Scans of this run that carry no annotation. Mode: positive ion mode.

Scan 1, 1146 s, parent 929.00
616.206|100.0
617.202|58.8
615.189|41.9
614.145|37.5
618.282|32.2
314.154|8.8
349.061|8.6
311.999|7.5
860.329|5.1
313.301|4.1
351.056|3.1
316.154|3.1
661.685|2.9
347.161|2.8
602.216|2.8
580.229|2.7
579.494|2.5
900.235|2.1
892.243|2.0
600.471|2.0

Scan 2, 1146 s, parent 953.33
917.296|100.0
915.359|79.7
916.291|77.9
918.276|44.8
914.471|17.2
879.385|4.5
880.320|2.3
881.326|2.1

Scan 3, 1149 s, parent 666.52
516.208|100.0
648.313|73.2
325.164|29.7
649.405|26.0
592.464|24.4
517.253|22.5
610.386|20.7
457.403|20.1
232.257|16.7
476.375|15.3
625.270|15.1
624.345|13.5
191.181|12.9
576.021|11.2
589.471|9.9
534.248|8.2
636.356|7.3
593.703|6.6
439.223|6.5
475.163|6.3
429.342|6.3
498.226|5.8

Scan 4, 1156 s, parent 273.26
255.167|100.0
256.297|40.9
237.149|20.9
245.136|12.4
227.189|11.8
212.979|10.6
146.880|9.1
144.991|6.7
199.013|6.5
205.106|6.0
217.103|5.8
259.030|5.2
140.040|5.0
158.808|4.7
265.114|4.6
246.280|4.6
193.184|3.9
100.098|3.8
209.173|3.7
108.880|2.8
185.074|2.6
231.269|2.4

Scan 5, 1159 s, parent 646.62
547.136|100.0
548.072|81.5
546.154|27.9
503.190|26.6
504.180|18.5
419.380|17.8
418.238|16.0
448.360|15.2
600.429|14.0
587.581|12.0
590.228|11.8
608.947|10.4
575.565|10.4
628.319|9.7
586.476|9.6
373.325|9.5
527.384|7.6
502.157|7.5
377.206|7.1
381.331|7.0
291.347|6.9
363.297|6.6

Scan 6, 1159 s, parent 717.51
631.444|100.0
645.539|34.7
632.407|29.0
559.445|13.3
646.519|12.2
560.522|6.1

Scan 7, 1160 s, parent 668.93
357.224|100.0
609.367|23.6
439.302|11.7
297.056|5.3
441.305|3.5
339.346|3.5
383.265|2.5
650.450|2.3
373.912|2.0

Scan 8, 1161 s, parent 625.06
499.127|100.0
498.132|68.7
497.061|36.5
478.819|34.6
480.017|29.7
607.341|27.4
480.997|25.2
606.278|21.3
396.200|21.0
357.152|17.3
453.140|16.6
452.280|16.4
451.271|14.7
311.320|13.7
353.686|12.1
339.916|11.8
213.168|11.4
397.327|10.2
578.176|9.8
563.898|9.1
589.369|8.8
565.373|8.4

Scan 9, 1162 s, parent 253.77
235.077|100.0
217.256|39.4
169.037|15.7
236.029|14.4
224.932|11.6
211.038|11.2
237.172|9.0
133.948|7.3
95.040|7.1
139.121|6.8
141.133|6.7
93.077|6.0
212.119|5.5
88.986|4.4
196.978|3.6
167.130|2.8

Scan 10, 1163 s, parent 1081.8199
966.578|100.0
1049.611|67.1
967.578|51.9
1050.641|35.6
780.475|18.8
895.516|17.6
1007.595|11.4
756.369|7.9
781.467|7.7
1008.659|7.2
934.588|6.9
896.650|6.3
576.425|6.0
762.416|6.0
703.389|5.3
871.468|4.8
935.554|4.0
984.524|3.7
939.734|3.3
938.761|3.2
757.450|3.0
1019.659|2.8

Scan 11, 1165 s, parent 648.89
589.305|100.0
588.221|92.6
571.244|90.9
397.066|44.9
379.179|44.5
544.097|39.2
630.641|34.5
545.578|34.2
546.420|33.2
528.126|28.7
529.062|28.5
610.799|26.9
521.334|25.5
421.405|25.2
605.759|25.2
563.277|25.1
544.848|24.7
631.371|24.0
505.126|23.8
590.591|23.1
549.136|22.8
616.182|21.4

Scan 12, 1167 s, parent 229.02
151.083|100.0
211.263|25.3
105.140|23.3
173.177|10.7
130.114|6.5
115.019|5.3
139.929|4.6
157.156|4.4
118.871|3.9
144.846|3.5
70.067|2.8

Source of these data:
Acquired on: LTQ Advantage Max spectrometer
Run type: standard
Method: LTQ Advantage Max
Data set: Cyanobacteria, secondary metabolites
